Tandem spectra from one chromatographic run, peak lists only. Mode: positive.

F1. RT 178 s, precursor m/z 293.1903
66.030:20 72.063:20 94.855:25 95.086:19 99.042:21 100.046:19 101.022:23 101.036:13 102.091:68 117.994:21 123.116:69 128.101:15 145.049:100 146.054:23 147.179:17 150.975:14 157.088:14 160.142:14 160.901:21 173.048:15 184.165:12 193.134:20 202.107:76 203.081:13 203.113:15 208.931:16 228.116:13 229.127:13

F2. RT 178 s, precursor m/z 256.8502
99.047:25 102.092:96 103.092:22 114.111:24 118.938:28 121.102:26 123.116:100 124.116:35 128.844:35 129.101:33 145.050:64 146.049:32 152.038:30 156.102:30 156.976:26 162.099:34 167.918:29 169.104:25 171.100:28 183.912:20 184.169:22 186.001:26 193.010:69 202.108:34 221.023:47 227.143:31 234.924:31 245.152:25

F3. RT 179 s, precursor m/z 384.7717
46.042:31 86.925:14 95.082:34 102.091:100 103.096:18 114.039:38 128.106:38 145.052:44 167.043:35 202.108:80 203.104:33 203.124:48 230.189:34 234.061:38 245.148:30 294.056:38 309.003:26 313.177:20 383.148:14 383.180:28

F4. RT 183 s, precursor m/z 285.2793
53.950:70 99.045:88 102.983:83 121.034:78 121.110:90 123.087:75 123.117:95 132.024:73 143.093:72 145.052:82 147.054:55 152.918:65 156.107:75 171.090:57 180.922:47 184.017:55 196.099:65 198.930:70 202.106:100 203.109:62 209.116:93 214.941:75 217.100:63 228.125:82 232.997:60 241.117:68 243.139:72 266.008:55

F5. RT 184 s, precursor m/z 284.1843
62.950:17 63.958:13 74.006:12 88.924:14 93.038:14 95.088:13 99.043:22 101.023:10 102.089:11 106.058:12 107.079:9 116.110:10 123.118:34 124.119:8 128.111:15 140.067:10 145.050:100 145.127:7 146.051:9 148.843:16 159.060:9 163.016:13 198.956:11 202.108:83 203.113:15 218.995:12 226.933:11 245.155:16

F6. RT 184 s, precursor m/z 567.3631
95.088:16 102.091:37 123.125:15 131.971:23 136.070:19 145.052:32 166.149:24 188.119:21 202.108:100 203.111:34 228.113:16 282.908:24 284.175:17 309.213:15 321.930:15 324.222:25 369.210:25 370.806:16 385.247:21 385.274:19 404.211:19 409.833:14 432.066:14 446.280:15 485.288:42 486.276:32 565.760:18 567.356:45

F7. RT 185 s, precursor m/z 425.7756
45.034:26 95.085:22 110.105:23 123.116:30 128.111:21 140.885:20 143.089:20 145.044:35 156.097:21 162.072:23 163.150:19 164.925:23 184.131:19 202.106:100 203.112:19 233.115:25 245.149:23 255.165:19 269.921:18 284.179:18 284.688:26 285.182:21 286.185:18 304.194:21 313.193:20 367.250:21 368.256:19 384.725:20

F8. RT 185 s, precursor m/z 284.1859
59.903:19 59.944:22 71.953:20 71.965:8 91.054:9 99.045:20 100.050:19 101.024:23 102.088:39 103.092:13 110.105:9 115.063:13 123.116:18 125.112:18 126.049:25 145.049:100 146.054:21 202.061:18 202.107:59 203.112:35 206.010:13 215.040:12 228.122:19 241.136:17 245.934:16 248.959:16 263.734:20 266.115:18

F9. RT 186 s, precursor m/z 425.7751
103.090:23 123.116:45 124.114:27 143.084:28 144.959:29 145.005:25 145.049:50 162.074:26 167.158:22 182.022:28 184.131:51 202.110:100 203.111:39 227.142:25 246.153:22 252.087:35 284.121:20 284.190:20 284.686:31 285.186:49 285.693:21 298.184:30 302.194:23 324.212:42 325.222:29 326.230:30 352.873:21 402.233:22

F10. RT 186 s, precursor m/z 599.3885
62.925:13 99.043:12 102.090:37 103.092:11 123.117:15 124.121:16 128.104:11 129.106:10 135.002:12 159.063:12 184.876:10 202.110:15 202.160:13 210.226:9 216.124:100 218.928:12 272.021:12 298.195:20 302.193:20 325.238:9 385.273:12 386.268:20 404.892:10 416.231:10 417.227:11 484.788:13 502.155:10 599.385:34

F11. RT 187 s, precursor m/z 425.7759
98.965:32 102.086:24 104.862:22 123.118:40 124.119:21 143.093:75 145.050:23 156.102:25 166.172:22 184.100:28 184.127:82 198.936:24 202.107:100 203.112:22 228.122:35 242.138:27 243.142:29 245.142:24 285.184:50 297.699:29 298.170:23 311.186:21 325.224:23 328.239:25 367.239:28 368.265:21 371.028:24 385.247:25

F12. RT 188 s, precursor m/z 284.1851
57.048:30 95.088:26 99.047:29 100.091:24 102.094:26 110.095:40 123.116:28 125.038:21 126.057:22 128.115:37 129.933:18 143.094:37 144.072:27 145.051:39 156.105:34 162.082:55 166.999:19 202.107:100 203.112:24 211.103:27 225.111:34 226.052:25 227.148:39 228.122:28 229.112:37 242.950:8 245.136:24 271.171:16

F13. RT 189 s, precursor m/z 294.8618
54.023:14 55.891:15 91.082:14 95.080:15 99.043:19 101.021:14 102.090:51 115.032:17 115.147:16 123.115:41 124.123:19 126.053:18 126.069:18 143.096:14 144.064:14 145.049:100 146.049:26 159.067:25 166.167:14 183.149:18 184.095:15 202.106:50 203.120:15 216.124:26 222.087:14 227.138:17 240.960:17 243.900:16

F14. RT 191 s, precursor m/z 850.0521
108.029:39 123.116:27 145.045:40 187.067:24 202.115:27 264.086:24 302.208:28 309.066:34 337.944:29 339.945:23 343.249:42 359.944:34 434.099:34 456.947:31 490.859:29 502.132:31 515.967:22 543.937:25 563.964:44 602.160:26 635.970:24 654.774:27 655.949:30 693.984:22 706.032:23 768.497:22 807.999:100 809.988:26

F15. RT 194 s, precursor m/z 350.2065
79.922:27 95.031:22 100.049:24 101.019:21 102.092:23 115.063:24 123.117:88 143.093:49 144.064:21 144.150:21 145.050:47 156.102:20 159.067:90 184.133:26 187.048:26 188.971:35 202.106:100 208.900:23 209.893:25 216.119:22 221.769:28 228.119:21 239.094:27 242.147:21 243.148:25 272.303:23 324.206:27 326.218:21

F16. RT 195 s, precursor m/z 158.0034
85.900:45 97.960:64 106.965:100 115.051:63 141.053:50 142.059:25 143.060:62 143.079:53

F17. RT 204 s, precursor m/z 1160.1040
73.898:7 80.017:9 100.997:6 154.055:10 181.045:6 209.242:9 218.024:6 235.146:7 236.993:7 238.107:10 239.032:7 239.090:100 240.092:20 241.075:7 241.100:8 243.059:7 343.278:5 408.862:6 507.211:5 720.768:7 729.859:6 789.976:6 812.533:6 913.606:7 948.880:8 980.281:7 1030.998:5 1069.303:8

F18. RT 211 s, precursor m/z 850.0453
185.944:13 201.058:25 283.012:35 289.792:25 297.981:24 298.881:19 327.979:23 358.937:20 389.918:22 403.043:13 452.935:27 565.864:27 574.018:32 602.331:27 603.215:25 613.273:26 635.980:24 675.040:14 675.982:21 676.970:22 693.910:33 723.807:24 727.484:17 742.941:28 801.942:18 807.775:32 808.000:100 809.000:33

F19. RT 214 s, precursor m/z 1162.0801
122.836:19 128.011:14 142.045:13 156.149:14 165.925:14 181.048:21 217.082:9 225.173:12 239.090:16 240.117:16 241.067:100 242.077:17 385.267:12 387.434:12 546.879:13 593.294:11 616.767:14 717.395:15 747.804:11 817.664:14 896.064:8 917.773:9 943.990:10 944.084:10 944.997:11 1049.802:9 1089.909:11 1136.813:8

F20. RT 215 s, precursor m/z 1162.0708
107.971:14 125.894:12 181.054:20 182.089:14 190.969:18 239.096:12 240.080:16 241.069:100 241.139:12 242.064:12 259.074:15 341.143:15 549.027:14 572.893:11 672.179:11 686.736:15 706.720:14 724.584:11 780.667:13 781.769:11 828.652:16 864.573:11 943.977:16 944.071:11 944.747:13 948.017:13 988.944:12 1033.653:14

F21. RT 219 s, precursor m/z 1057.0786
107.966:55 136.068:50 140.071:45 301.184:25 382.825:23 527.971:22 606.710:20 614.555:30 633.442:18 656.124:12 697.801:19 720.709:34 745.655:20 746.585:14 762.396:19 765.707:14 768.111:22 779.655:38 798.091:19 862.700:26 873.014:25 922.011:21 931.743:24 944.007:100 944.956:23 946.693:18 948.335:16 949.101:16

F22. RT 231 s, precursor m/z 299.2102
76.010:24 130.080:22 133.105:21 146.090:21 157.198:20 162.132:21 165.154:37 171.100:24 183.965:31 184.109:32 185.060:24 185.116:47 186.121:23 189.067:27 195.139:20 196.106:19 199.129:26 202.112:20 210.130:29 211.118:23 212.142:31 224.150:21 226.148:28 238.088:24 248.121:29 250.166:27 254.187:22 299.208:100

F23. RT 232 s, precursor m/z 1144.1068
92.901:14 151.031:12 202.922:14 221.079:9 221.109:11 222.143:13 223.094:100 223.136:8 225.111:13 229.085:19 263.126:8 414.264:12 436.844:18 510.790:11 660.884:12 709.087:11 745.748:10 752.415:10 763.973:11 790.664:9 808.346:10 851.611:15 879.672:15 943.977:35 945.046:13 974.687:8 1031.151:17 1070.897:12

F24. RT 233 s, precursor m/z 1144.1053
107.969:21 107.985:30 133.991:25 220.095:21 221.106:26 222.140:17 222.981:16 223.092:100 224.104:44 227.128:22 240.731:20 241.092:18 559.570:20 654.677:19 655.013:18 696.188:17 724.107:18 738.943:22 780.656:14 797.602:16 800.207:18 843.841:24 915.610:21 944.014:29 944.154:16 944.957:18 945.977:15 946.040:20

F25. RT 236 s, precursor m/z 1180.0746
168.181:51 223.156:36 259.056:100 259.122:33 260.062:55 261.717:19 261.908:22 262.062:36 264.177:35 289.067:26 322.173:37 477.767:19 518.203:34 558.018:22 617.697:19 643.678:27 693.932:19 726.846:20 833.695:20 875.928:26 881.846:23 885.040:30 920.121:21 943.989:55 944.995:25 945.181:25 1106.352:19 1154.470:21

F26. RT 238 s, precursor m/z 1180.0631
72.092:17 122.078:12 129.056:25 156.184:11 164.003:14 180.909:17 191.084:13 210.040:15 237.260:18 255.190:13 257.101:18 259.058:100 259.122:14 264.182:33 271.988:17 285.014:12 329.231:11 503.051:15 634.901:24 772.823:20 791.526:18 865.339:12 919.716:12 943.371:15 943.993:20 944.527:11 944.998:14 1067.969:12

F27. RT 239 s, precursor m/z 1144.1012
76.010:7 125.141:12 133.984:8 160.810:9 221.133:8 222.767:10 223.093:100 223.781:8 224.098:15 225.096:9 228.095:7 602.755:9 606.676:9 669.724:12 680.205:10 682.210:6 731.586:12 811.739:8 837.480:7 854.599:7 880.445:10 888.382:7 911.639:7 925.852:10 929.295:9 943.926:8 944.002:18 944.971:9

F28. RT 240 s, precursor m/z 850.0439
184.879:21 237.128:26 261.161:24 289.995:22 328.964:24 356.069:21 422.095:29 439.995:24 450.976:19 453.969:19 470.818:23 487.754:25 506.799:19 519.758:19 521.006:30 535.751:29 550.786:24 562.719:18 593.075:22 594.632:30 614.653:20 618.751:24 672.756:22 693.742:19 735.526:30 807.977:45 808.009:100 808.994:22

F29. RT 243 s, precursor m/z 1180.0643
74.079:11 135.002:10 166.202:13 188.048:10 198.240:12 200.765:11 222.149:10 227.128:13 229.118:10 256.174:10 259.058:100 259.783:9 260.060:44 261.148:13 264.161:9 264.186:19 266.138:11 312.125:9 431.391:12 459.315:11 566.082:11 665.744:9 842.765:10 895.587:12 943.988:57 944.990:16 986.811:13 995.753:12

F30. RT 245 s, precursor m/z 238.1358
96.084:36 102.040:28 114.950:25 124.112:28 128.948:25 130.969:20 136.052:26 138.067:21 142.123:100 143.122:33 144.071:19 149.025:44 196.105:31 209.087:23 211.118:20 217.167:10 224.126:26

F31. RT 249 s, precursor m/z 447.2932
146.169:25 177.080:4 178.947:21 193.092:28 197.017:20 201.050:16 202.102:18 208.144:13 227.125:15 233.121:24 287.948:14 297.156:15 302.138:15 320.906:14 321.195:17 331.195:14 341.146:25 359.254:13 369.163:10 393.250:11 427.827:13 447.293:100

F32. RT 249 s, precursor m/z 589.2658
63.918:31 159.065:30 163.069:20 170.975:22 206.039:26 265.171:31 290.327:21 319.044:22 322.016:27 322.058:20 324.078:49 325.083:54 325.701:25 326.089:100 326.999:22 327.091:37 329.090:24 356.873:23 368.132:22 369.205:25 381.432:22 389.109:33 415.197:21 434.153:22 446.208:29 478.850:25 495.154:20 525.286:26

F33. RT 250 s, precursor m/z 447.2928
80.063:15 136.986:21 164.069:18 170.154:16 197.862:19 204.098:16 215.107:16 221.065:13 233.139:11 251.146:18 261.879:16 264.166:12 265.181:23 273.174:13 281.063:10 295.201:11 297.157:14 311.917:27 312.916:13 315.888:10 323.228:14 332.217:17 333.092:12 341.216:15 356.193:14 403.295:12 438.056:12 447.294:100

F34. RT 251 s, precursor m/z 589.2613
95.967:14 123.121:16 219.110:14 231.120:17 231.928:14 234.140:15 242.931:13 245.117:16 260.145:13 290.131:15 296.296:11 296.697:15 308.716:13 309.031:18 314.880:21 319.955:16 323.757:20 324.080:99 325.077:13 326.087:100 327.079:14 328.094:29 329.101:14 381.852:12 383.386:23 398.859:12 412.820:17 497.859:19

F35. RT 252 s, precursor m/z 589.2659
55.971:11 95.012:8 159.176:15 170.957:12 179.173:9 219.116:12 219.127:10 227.143:9 260.148:9 263.026:9 279.251:14 302.055:14 309.227:9 324.077:100 325.080:11 325.813:11 326.046:16 326.088:58 327.096:11 328.093:26 347.216:14 426.807:15 466.492:8 494.849:9 494.955:13 513.465:8 528.882:11 586.844:12

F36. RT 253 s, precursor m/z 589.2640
105.070:12 115.846:9 161.998:8 165.045:8 179.117:7 203.163:8 218.114:7 219.113:7 219.912:10 224.275:9 232.131:8 256.785:8 262.163:8 264.174:15 274.911:8 285.044:7 291.917:7 305.893:8 310.379:7 324.080:100 325.082:12 326.084:68 327.085:28 328.093:30 329.096:8 333.892:7 372.878:8 424.876:8

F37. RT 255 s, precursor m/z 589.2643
131.044:12 145.840:14 185.950:11 219.995:13 220.113:11 227.140:12 233.136:11 236.957:11 256.875:11 261.151:19 264.186:12 284.205:19 294.869:12 310.698:10 315.269:11 323.385:10 324.012:10 324.076:100 325.085:31 326.086:45 327.081:15 328.091:31 332.936:12 355.075:11 367.113:15 416.824:14 486.841:14 490.885:13

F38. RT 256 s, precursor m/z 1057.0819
136.073:21 282.168:16 416.845:29 519.658:21 539.050:12 555.791:23 567.792:14 629.112:17 648.767:12 655.991:23 686.579:26 742.669:20 747.765:15 775.126:14 793.801:19 836.807:16 854.931:12 861.864:12 866.920:12 886.609:14 903.520:14 942.404:15 943.987:100 944.948:21 944.981:14 967.969:14 1034.407:19 1041.942:12

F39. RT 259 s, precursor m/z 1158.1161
181.048:14 183.992:11 236.161:11 237.039:16 237.108:100 238.101:13 239.111:13 241.065:15 241.114:10 267.943:24 288.134:10 304.878:9 441.198:12 465.818:12 511.136:11 637.713:12 667.079:11 690.773:13 755.771:11 793.218:10 799.953:12 853.105:10 922.011:12 943.939:10 943.988:28 944.043:13 944.973:15 1135.558:10

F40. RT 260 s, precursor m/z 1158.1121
89.965:13 165.004:19 173.874:14 233.936:10 236.164:15 237.109:100 238.103:21 239.072:13 239.114:15 240.101:14 241.080:39 255.117:15 309.216:11 652.784:11 692.794:12 758.756:14 801.587:11 810.299:11 814.594:14 819.498:20 841.771:14 863.811:11 895.754:13 922.017:14 922.059:11 943.554:17 944.987:12 1038.643:11

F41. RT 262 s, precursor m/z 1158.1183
59.073:7 66.992:6 111.074:7 126.960:6 139.817:6 160.056:9 224.818:10 234.149:7 235.088:7 236.825:7 236.883:7 237.108:100 238.111:20 238.135:7 239.085:6 239.119:6 255.136:8 721.057:6 773.293:7 811.019:7 892.945:7 909.003:6 920.954:8 940.304:7 943.144:6 943.979:16 953.564:6 984.030:7

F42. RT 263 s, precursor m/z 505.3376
186.892:12 232.930:10 236.161:12 248.977:24 263.010:10 289.094:13 291.176:15 313.871:10 316.854:13 322.855:18 322.898:10 325.999:12 341.253:13 368.219:14 368.880:10 382.821:17 404.023:13 427.144:18 430.879:13 498.055:5 505.336:100

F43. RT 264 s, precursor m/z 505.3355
238.039:4 300.159:2 305.886:4 311.154:3 313.198:4 324.879:5 328.047:4 347.966:4 350.067:4 354.857:5 366.026:2 368.662:6 377.818:4 404.487:4 417.218:3 444.805:4 454.312:4 467.197:4 472.785:4 479.495:3 491.259:3 498.792:2 501.266:2 501.922:2 502.533:3 502.783:2 502.921:3 505.333:100

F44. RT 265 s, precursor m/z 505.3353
195.231:4 198.047:4 203.947:4 230.183:4 233.133:4 250.868:4 254.907:3 297.891:3 319.997:6 324.875:4 332.384:3 337.099:4 341.970:4 347.209:3 358.044:4 370.844:3 373.405:5 394.146:4 412.856:3 448.068:4 457.253:3 467.021:4 472.292:3 473.318:4 474.834:4 496.226:4 498.063:5 505.333:100

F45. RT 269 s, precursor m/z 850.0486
159.963:28 295.978:29 299.918:24 309.171:27 370.139:20 396.826:22 398.859:17 413.070:24 431.941:17 432.943:19 439.995:20 466.858:18 482.831:22 484.521:16 484.836:18 491.816:27 493.809:23 523.959:30 530.142:25 590.906:20 600.827:17 605.104:31 675.935:19 675.992:36 694.708:20 696.918:23 808.013:100 848.310:25

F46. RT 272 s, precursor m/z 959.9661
64.997:25 107.962:22 270.048:21 333.994:19 367.197:19 423.683:21 427.208:100 445.166:17 464.852:21 479.151:24 485.143:26 491.101:20 508.140:23 514.160:34 517.030:19 524.183:20 557.150:25 589.591:21 592.630:20 599.102:21 599.243:17 609.253:20 626.618:25 626.788:17 731.317:19 802.342:20 901.643:18 948.280:20

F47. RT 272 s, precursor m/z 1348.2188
134.969:18 174.105:20 241.931:17 257.003:17 309.195:17 404.887:16 407.848:24 420.249:21 427.207:100 428.218:30 457.862:17 460.921:17 464.882:17 495.145:16 538.399:16 594.774:18 643.890:20 675.118:21 720.811:22 738.093:16 784.325:16 817.653:17 943.996:45 944.948:19 945.003:30 979.596:23 999.097:21 1165.098:21

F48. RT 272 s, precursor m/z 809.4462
109.066:7 119.085:7 121.063:12 159.081:7 163.108:9 171.077:6 171.120:6 185.099:8 187.111:6 189.134:6 201.124:8 213.125:7 227.137:8 239.142:8 241.159:15 245.153:7 267.171:13 281.184:13 282.193:6 291.178:14 308.055:6 309.184:31 327.196:45 328.198:12 345.200:15 405.227:100 406.231:30 427.204:6

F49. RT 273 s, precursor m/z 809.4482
119.083:9 121.065:10 133.100:8 159.082:9 171.118:8 183.114:8 185.134:6 187.110:8 213.128:7 223.147:7 239.143:10 240.141:7 241.156:15 242.170:10 267.137:7 267.169:9 268.172:9 281.187:8 291.173:17 299.187:8 309.186:35 327.194:40 328.194:12 345.203:14 369.203:10 387.213:16 405.227:100 406.231:30

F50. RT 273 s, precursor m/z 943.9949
133.975:12 136.076:12 193.178:15 332.177:13 356.159:12 387.928:12 409.164:16 411.946:13 413.167:12 427.201:25 435.149:13 481.144:12 483.137:12 489.162:12 494.167:12 499.135:16 509.086:12 510.214:11 529.074:13 537.386:100 538.302:13 538.386:36 539.382:23 541.151:12 543.236:12 595.205:13 626.820:17 944.004:19

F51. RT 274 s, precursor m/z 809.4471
121.064:6 163.115:4 173.097:5 227.137:5 241.157:16 267.172:13 281.188:7 291.173:5 297.183:5 299.198:5 309.183:23 327.195:32 328.199:12 345.206:4 369.204:5 387.219:5 405.227:100 406.229:25

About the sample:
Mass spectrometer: maXis
Sample: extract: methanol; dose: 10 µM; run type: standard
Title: NIH Pharmacologically Active Library
